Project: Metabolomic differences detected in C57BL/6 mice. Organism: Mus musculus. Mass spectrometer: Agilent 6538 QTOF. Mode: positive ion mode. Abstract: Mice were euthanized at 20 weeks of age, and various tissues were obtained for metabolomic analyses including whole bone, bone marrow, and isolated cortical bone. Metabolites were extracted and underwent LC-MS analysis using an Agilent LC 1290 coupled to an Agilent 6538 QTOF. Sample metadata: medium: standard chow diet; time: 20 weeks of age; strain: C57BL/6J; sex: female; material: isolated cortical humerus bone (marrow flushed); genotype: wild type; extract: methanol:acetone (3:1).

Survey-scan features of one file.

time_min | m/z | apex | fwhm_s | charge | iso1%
5.34 | 482.299 | 2.2e3 | 18 | - | -
5.34 | 246.174 | 2.0e3 | 11 | - | -
5.34 | 900.563 | 1.9e3 | 8 | - | -
5.34 | 217.990 | 1.8e3 | 10 | - | -
5.36 | 298.040 | 7.2e3 | 15 | - | -
5.36 | 568.305 | 4.7e3 | 15 | 1 | 50
5.36 | 401.197 | 4.3e3 | 11 | - | -
5.36 | 318.021 | 4.2e3 | 12 | - | -
5.36 | 297.074 | 3.4e3 | 8 | - | -
5.36 | 566.317 | 3.0e3 | 12 | - | -
5.36 | 622.353 | 3.0e3 | 19 | - | -
5.36 | 628.293 | 2.6e3 | 10 | - | -
5.36 | 510.336 | 2.6e3 | 7 | - | -
5.36 | 269.157 | 2.5e3 | 15 | - | -
5.36 | 211.103 | 2.2e3 | 8 | - | -
5.36 | 416.278 | 1.8e3 | 14 | - | -
5.36 | 306.158 | 1.6e3 | 12 | - | -
5.36 | 399.256 | 1.5e3 | 11 | - | -
5.38 | 790.547 | 8.8e3 | 29 | - | -
5.38 | 150.123 | 8.7e3 | 93 | - | -
5.38 | 893.463 | 7.8e3 | 10 | 1 | 48
5.38 | 630.317 | 6.8e3 | 11 | 1 | 44
5.38 | 185.029 | 6.6e3 | 10 | - | -
5.38 | 196.128 | 5.8e3 | 15 | - | -
5.38 | 195.117 | 5.7e3 | 18 | - | -
5.38 | 608.334 | 5.7e3 | 8 | - | -
5.38 | 646.291 | 3.7e3 | 12 | - | -
5.38 | 862.543 | 2.6e3 | 18 | - | -
5.38 | 338.030 | 2.2e3 | 15 | - | -
5.38 | 382.052 | 2.0e3 | 14 | - | -
5.38 | 744.545 | 1.9e3 | 10 | - | -
5.38 | 190.102 | 1.9e3 | 27 | - | -
5.38 | 872.534 | 1.8e3 | 5 | - | -
5.38 | 554.298 | 1.7e3 | 8 | - | -
5.41 | 386.039 | 5.2e3 | 8 | - | -
5.41 | 142.945 | 3.8e3 | 19 | - | -
5.41 | 391.263 | 3.4e3 | 8 | - | -
5.41 | 447.761 | 3.0e3 | 7 | - | -
5.41 | 455.151 | 2.9e3 | 10 | - | -
5.43 | 169.055 | 9.8e3 | 16 | - | -
5.43 | 182.052 | 7.4e3 | 15 | - | -
5.43 | 192.995 | 7.2e3 | 15 | - | -
5.43 | 439.178 | 4.3e3 | 5 | - | -
5.43 | 328.078 | 3.7e3 | 10 | - | -
5.43 | 305.154 | 3.2e3 | 84 | - | -
5.43 | 402.013 | 2.7e3 | 10 | - | -
5.43 | 405.276 | 2.6e3 | 8 | - | -
5.43 | 518.350 | 2.4e3 | 12 | - | -
5.43 | 733.248 | 2.2e3 | 7 | - | -
5.43 | 388.037 | 2.1e3 | 7 | - | -
5.45 | 120.097 | 8.4e3 | 10 | - | -
5.45 | 739.429 | 4.3e3 | 7 | - | -
5.45 | 130.155 | 4.0e3 | 79 | - | -
5.45 | 417.045 | 3.7e3 | 11 | - | -
5.45 | 433.019 | 3.2e3 | 11 | - | -
5.45 | 245.133 | 2.9e3 | 63 | - | -
5.45 | 621.356 | 2.7e3 | 15 | - | -
5.45 | 546.384 | 2.6e3 | 11 | - | -
5.45 | 106.062 | 2.5e3 | 7 | - | -
5.45 | 514.319 | 2.3e3 | 10 | - | -
5.45 | 793.552 | 2.3e3 | 22 | - | -
5.45 | 233.082 | 2.1e3 | 19 | - | -
5.45 | 383.147 | 2.0e3 | 5 | - | -
5.45 | 403.031 | 1.7e3 | 5 | - | -
5.45 | 149.115 | 1.7e3 | 11 | - | -
5.45 | 368.036 | 1.6e3 | 19 | - | -
5.45 | 242.976 | 1.6e3 | 7 | - | -
5.45 | 506.079 | 1.5e3 | 10 | - | -
5.45 | 224.982 | 1.5e3 | 10 | - | -
5.47 | 273.115 | 1.0e4 | 10 | - | -
5.47 | 177.019 | 9.2e3 | 23 | - | -
5.47 | 180.095 | 6.5e3 | 18 | - | -
5.47 | 209.011 | 3.0e3 | 18 | - | -
5.47 | 277.112 | 2.5e3 | 10 | - | -
5.47 | 542.352 | 1.6e3 | 8 | - | -
5.50 | 359.084 | 7.2e3 | 14 | - | -
5.50 | 520.371 | 5.9e3 | 10 | 1 | 29
5.50 | 375.062 | 4.7e3 | 15 | - | -
5.50 | 512.302 | 3.8e3 | 10 | - | -
5.50 | 227.006 | 2.9e3 | 11 | - | -
5.50 | 345.068 | 2.5e3 | 12 | - | -
5.50 | 208.012 | 2.3e3 | 10 | - | -
5.50 | 308.114 | 2.2e3 | 19 | - | -
5.50 | 299.127 | 2.2e3 | 18 | - | -
5.52 | 500.283 | 9.1e3 | 8 | 1 | 23
5.52 | 492.341 | 8.2e3 | 12 | 1 | 28
5.52 | 494.357 | 7.7e3 | 12 | 1 | 36
5.52 | 527.136 | 3.7e3 | 12 | - | -
5.52 | 516.332 | 2.2e3 | 15 | - | -
5.52 | 953.620 | 1.7e3 | 10 | - | -
5.52 | 310.990 | 1.4e3 | 8 | - | -
5.52 | 361.044 | 1.3e3 | 8 | - | -
5.54 | 927.610 | 3.1e3 | 8 | 1 | 75
5.54 | 656.356 | 2.9e3 | 11 | 1 | 54
5.54 | 499.233 | 2.8e3 | 10 | - | -
5.54 | 678.330 | 2.2e3 | 10 | 1 | 62
5.54 | 676.321 | 2.1e3 | 8 | - | -
5.54 | 371.038 | 1.4e3 | 7 | - | -
5.54 | 949.587 | 1.4e3 | 7 | - | -
5.54 | 534.282 | 1.4e3 | 11 | - | -
5.57 | 903.607 | 9.8e3 | 10 | 1 | 52
5.57 | 510.289 | 9.0e3 | 14 | - | -
5.57 | 650.302 | 4.6e3 | 8 | 1 | 46
5.57 | 925.588 | 4.5e3 | 8 | 1 | 51
5.57 | 929.624 | 4.1e3 | 10 | 1 | 54
5.57 | 931.639 | 3.7e3 | 10 | 1 | 59
5.57 | 298.178 | 3.2e3 | 12 | - | -
5.57 | 666.283 | 2.7e3 | 10 | - | -
5.57 | 612.390 | 2.2e3 | 10 | - | -
5.57 | 951.606 | 2.0e3 | 8 | - | -
5.57 | 485.275 | 2.0e3 | 7 | - | -
5.57 | 642.336 | 1.4e3 | 10 | - | -
5.59 | 901.590 | 8.3e3 | 10 | 1 | 49
5.59 | 159.117 | 7.9e3 | 22 | - | -
5.59 | 508.272 | 7.8e3 | 15 | 1 | 34
5.59 | 474.252 | 5.6e3 | 8 | - | -
5.59 | 628.319 | 5.1e3 | 11 | 1 | 42
5.59 | 584.360 | 4.5e3 | 8 | 1 | 39
5.59 | 991.600 | 4.3e3 | 8 | 1 | 58
5.59 | 266.278 | 3.6e3 | 10 | - | -
5.59 | 923.576 | 3.6e3 | 7 | 1 | 37
5.59 | 989.587 | 3.4e3 | 8 | 1 | 69
5.59 | 275.193 | 3.0e3 | 12 | - | -
5.59 | 101.068 | 2.8e3 | 18 | - | -
5.59 | 284.290 | 2.1e3 | 18 | - | -
5.59 | 387.283 | 1.9e3 | 11 | - | -
5.59 | 1013.585 | 1.7e3 | 7 | - | -
5.59 | 1011.568 | 1.6e3 | 8 | - | -
5.59 | 577.353 | 1.6e3 | 12 | - | -
5.59 | 618.187 | 1.4e3 | 7 | - | -
5.61 | 921.509 | 1.1e4 | 8 | 1 | 43
5.61 | 498.231 | 9.9e3 | 10 | - | -
5.61 | 963.572 | 8.6e3 | 10 | 1 | 55
5.61 | 937.487 | 5.4e3 | 11 | 1 | 52
5.61 | 897.561 | 4.8e3 | 10 | 1 | 46
5.61 | 361.269 | 4.4e3 | 11 | - | -
5.61 | 899.575 | 3.2e3 | 10 | - | -
5.61 | 939.571 | 3.2e3 | 10 | 1 | 49
5.61 | 155.007 | 3.1e3 | 11 | - | -
5.61 | 424.278 | 3.0e3 | 11 | - | -
5.61 | 395.249 | 2.8e3 | 12 | - | -
5.61 | 417.230 | 2.4e3 | 12 | - | -
5.61 | 532.186 | 2.2e3 | 10 | - | -
5.61 | 602.208 | 2.1e3 | 18 | - | -
5.61 | 967.600 | 2.0e3 | 11 | 1 | 61
5.61 | 530.191 | 2.0e3 | 8 | - | -
5.61 | 552.302 | 1.7e3 | 12 | - | -
5.61 | 708.263 | 1.7e3 | 8 | - | -
5.61 | 916.565 | 1.7e3 | 7 | - | -
5.61 | 738.295 | 1.6e3 | 16 | - | -
5.63 | 549.274 | 1.0e4 | 8 | 1 | 43
5.63 | 530.319 | 8.7e3 | 11 | 1 | 33
5.63 | 564.242 | 7.7e3 | 12 | 1 | 32
5.63 | 919.599 | 7.0e3 | 8 | 1 | 43
5.63 | 480.742 | 5.0e3 | 10 | - | -
5.63 | 540.240 | 4.0e3 | 10 | 1 | 27
5.63 | 469.772 | 3.8e3 | 11 | - | -
5.63 | 985.556 | 3.6e3 | 10 | 1 | 52
5.63 | 941.582 | 3.3e3 | 8 | 1 | 32
5.63 | 947.630 | 2.0e3 | 4 | - | -
5.63 | 961.549 | 1.7e3 | 8 | - | -
5.63 | 551.289 | 1.7e3 | 8 | - | -
5.63 | 943.596 | 1.4e3 | 10 | 1 | 87
5.66 | 570.247 | 1.1e4 | 12 | 1 | 37
5.66 | 341.299 | 9.4e3 | 14 | 1 | 30
5.66 | 586.228 | 4.4e3 | 8 | - | -
5.66 | 436.275 | 3.7e3 | 18 | 1 | 31
5.66 | 506.314 | 3.3e3 | 10 | - | -
5.66 | 546.246 | 2.5e3 | 12 | - | -
5.66 | 917.583 | 2.3e3 | 11 | - | -
5.66 | 1051.567 | 2.2e3 | 10 | 1 | 72
5.66 | 272.178 | 1.8e3 | 12 | - | -
5.66 | 558.219 | 1.7e3 | 19 | - | -
5.66 | 187.102 | 1.7e3 | 20 | - | -
5.66 | 643.359 | 1.6e3 | 10 | - | -
5.68 | 524.265 | 1.1e4 | 14 | 1 | 30
5.68 | 339.284 | 4.2e3 | 12 | 1 | 27
5.68 | 337.270 | 3.4e3 | 10 | - | -
5.68 | 1007.595 | 3.2e3 | 10 | 1 | 57
5.68 | 672.347 | 1.7e3 | 7 | - | -
5.68 | 1027.562 | 1.7e3 | 7 | - | -
5.68 | 1005.581 | 1.5e3 | 7 | - | -
5.68 | 1073.543 | 1.4e3 | 5 | - | -
5.68 | 543.259 | 1.3e3 | 12 | - | -
5.70 | 979.563 | 1.7e3 | 8 | - | -
5.70 | 628.214 | 1.6e3 | 12 | - | -
5.70 | 983.594 | 1.5e3 | 8 | 1 | 61
5.70 | 891.574 | 1.4e3 | 8 | - | -
5.72 | 500.267 | 6.8e3 | 14 | - | -
5.72 | 520.275 | 6.7e3 | 11 | 1 | 31
5.72 | 158.035 | 5.9e3 | 7 | - | -
5.72 | 240.095 | 5.6e3 | 22 | - | -
5.72 | 518.255 | 2.8e3 | 7 | - | -
5.72 | 310.303 | 2.3e3 | 15 | - | -
5.72 | 935.599 | 2.1e3 | 7 | - | -
5.72 | 556.208 | 1.8e3 | 11 | - | -
5.72 | 651.526 | 1.6e3 | 15 | 1 | 54
5.75 | 313.269 | 9.1e3 | 11 | 1 | 28
5.75 | 542.254 | 4.4e3 | 14 | - | -
5.75 | 584.234 | 2.4e3 | 10 | - | -
